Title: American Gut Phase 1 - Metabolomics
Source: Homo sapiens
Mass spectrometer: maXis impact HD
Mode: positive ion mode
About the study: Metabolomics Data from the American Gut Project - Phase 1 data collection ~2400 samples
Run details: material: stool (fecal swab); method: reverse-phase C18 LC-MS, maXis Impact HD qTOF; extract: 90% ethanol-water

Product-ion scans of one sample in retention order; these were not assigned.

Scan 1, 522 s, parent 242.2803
mz,intensity
85.099,28
95.084,21
131.062,17
143.048,19
167.982,100
200.091,16

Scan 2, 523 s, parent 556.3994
mz,intensity
81.031,37
117.090,73
118.095,24
146.108,18
163.147,17
175.133,100
176.130,10
186.124,54
203.177,19
204.162,12
215.148,42
244.167,38
289.211,11
302.208,11
343.303,10
397.271,11
536.533,12
553.349,20

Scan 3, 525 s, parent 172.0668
mz,intensity
87.019,8
130.061,100
131.070,13
172.070,31

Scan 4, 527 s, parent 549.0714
mz,intensity
99.083,12
108.085,9
115.075,16
117.090,66
137.109,14
146.111,17
157.104,8
175.131,100
176.133,8
195.148,9
204.081,9
211.045,10
213.129,9
233.181,14
250.269,10
362.787,8
494.007,9
546.350,8

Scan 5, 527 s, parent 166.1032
mz,intensity
83.059,3
84.044,4
85.025,3
108.045,5
123.080,3
124.087,100
125.068,4
126.138,3
150.060,3

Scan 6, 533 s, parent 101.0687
mz,intensity
100.075,26
101.071,100
101.106,5
101.310,5

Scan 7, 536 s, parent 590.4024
mz,intensity
89.057,9
117.091,17
118.090,9
159.136,11
175.133,9
248.164,9
299.326,8
302.215,16
302.705,8
310.305,15
311.305,17
313.203,8
325.223,12
419.347,10
587.547,40
588.554,19
588.869,10
590.406,100

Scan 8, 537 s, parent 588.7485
mz,intensity
81.029,88
151.085,60
203.178,40
215.144,64
217.141,50
244.166,52
247.830,48
286.857,50
304.859,58
379.240,60
475.182,80
482.368,42
513.356,40
572.180,60
575.342,42
582.727,62
586.046,100
586.482,50

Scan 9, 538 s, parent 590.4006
mz,intensity
83.084,16
90.975,15
108.084,16
117.093,22
157.101,28
186.124,14
284.785,16
291.216,23
305.883,15
310.312,63
313.207,16
317.701,14
363.068,16
545.362,14
582.831,16
587.555,47
588.545,25
590.398,100

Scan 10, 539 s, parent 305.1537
mz,intensity
80.948,6
115.109,6
162.083,7
184.958,6
191.063,7
212.235,12
262.833,6
266.107,8
285.173,4
303.137,11
305.157,100

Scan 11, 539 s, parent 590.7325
mz,intensity
101.060,18
147.122,18
186.123,33
215.145,33
227.202,23
233.174,23
244.167,14
247.881,17
267.172,31
310.319,15
311.313,26
468.296,16
496.818,15
563.424,17
584.816,14
587.548,90
588.546,33
590.730,100

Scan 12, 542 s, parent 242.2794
mz,intensity
113.127,72
154.121,100
199.083,78
240.098,50
240.202,56

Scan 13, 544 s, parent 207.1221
mz,intensity
101.057,6
124.090,5
125.073,6
125.093,6
135.092,7
147.058,6
148.089,27
149.101,6
150.066,13
164.115,4
165.114,35
166.107,14
207.124,100

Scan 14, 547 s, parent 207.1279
mz,intensity
83.061,20
124.087,43
138.069,19
148.087,77
149.071,20
149.099,33
150.064,43
164.103,30
165.109,82
166.098,100
191.088,16
191.124,16

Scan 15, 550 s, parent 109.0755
mz,intensity
108.054,5
109.045,6
109.077,100
109.099,7

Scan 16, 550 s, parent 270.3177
mz,intensity
227.130,6
230.142,6
231.124,7
270.317,100

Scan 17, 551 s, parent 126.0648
mz,intensity
84.043,5
84.062,4
84.078,5
124.087,3
126.066,100

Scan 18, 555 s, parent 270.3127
mz,intensity
104.009,82
152.006,67
230.094,51
255.160,100

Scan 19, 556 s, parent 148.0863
mz,intensity
108.056,9
130.009,5
133.959,6
148.087,100

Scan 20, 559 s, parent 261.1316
mz,intensity
189.098,5
202.059,6
225.178,9
244.169,6
261.130,100

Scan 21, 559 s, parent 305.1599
mz,intensity
80.942,3
101.072,4
113.056,5
184.112,3
191.109,6
212.245,5
303.142,13
305.156,100

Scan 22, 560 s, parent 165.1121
mz,intensity
83.059,14
84.046,10
109.079,5
123.066,5
123.091,9
124.048,5
124.086,100
125.069,13
125.088,6
126.166,6
148.082,9
149.075,5
165.112,78

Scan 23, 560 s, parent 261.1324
mz,intensity
101.072,4
146.067,4
191.124,6
192.140,4
204.097,6
232.120,4
235.122,4
261.130,100

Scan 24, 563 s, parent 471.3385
mz,intensity
104.022,7
112.085,7
119.007,9
133.024,43
195.058,7
311.147,7
321.055,7
392.825,11
409.222,6
415.306,10
424.322,7
443.241,7
456.316,7
457.337,11
468.360,6
468.507,10
468.534,12
471.338,100

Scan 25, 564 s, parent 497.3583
mz,intensity
90.979,3
98.990,3
116.991,4
121.012,3
133.021,4
168.032,4
169.034,3
188.034,4
240.235,3
395.313,3
456.024,5
458.335,4
459.347,3
494.414,3
494.564,100
495.344,4
495.574,43
497.356,26

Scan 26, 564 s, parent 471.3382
mz,intensity
80.950,78
104.989,90
190.908,92
253.078,48
259.217,50
303.129,40
400.945,60
411.281,48
467.544,45
468.187,45
468.537,100
469.003,42
469.195,45
469.531,62

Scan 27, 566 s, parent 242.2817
mz,intensity
82.944,2
85.101,8
132.058,3
161.082,4
224.049,2
242.285,100

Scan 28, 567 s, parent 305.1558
mz,intensity
91.056,6
118.971,4
149.026,6
156.963,3
168.034,4
195.153,4
206.253,4
212.235,6
245.908,4
303.080,4
303.379,2
305.157,100

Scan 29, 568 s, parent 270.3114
mz,intensity
85.096,5
107.084,3
148.084,4
172.077,6
201.121,4
230.106,7
230.140,15
231.129,4
253.177,4
270.314,100

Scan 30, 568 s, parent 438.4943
mz,intensity
80.950,10
85.098,9
98.984,100
116.994,8
119.001,7
152.004,6
184.884,6
186.222,8
212.235,8
217.036,10
226.954,7
269.007,8
292.157,7
327.134,14
372.997,8
379.149,8
383.219,8
393.309,10
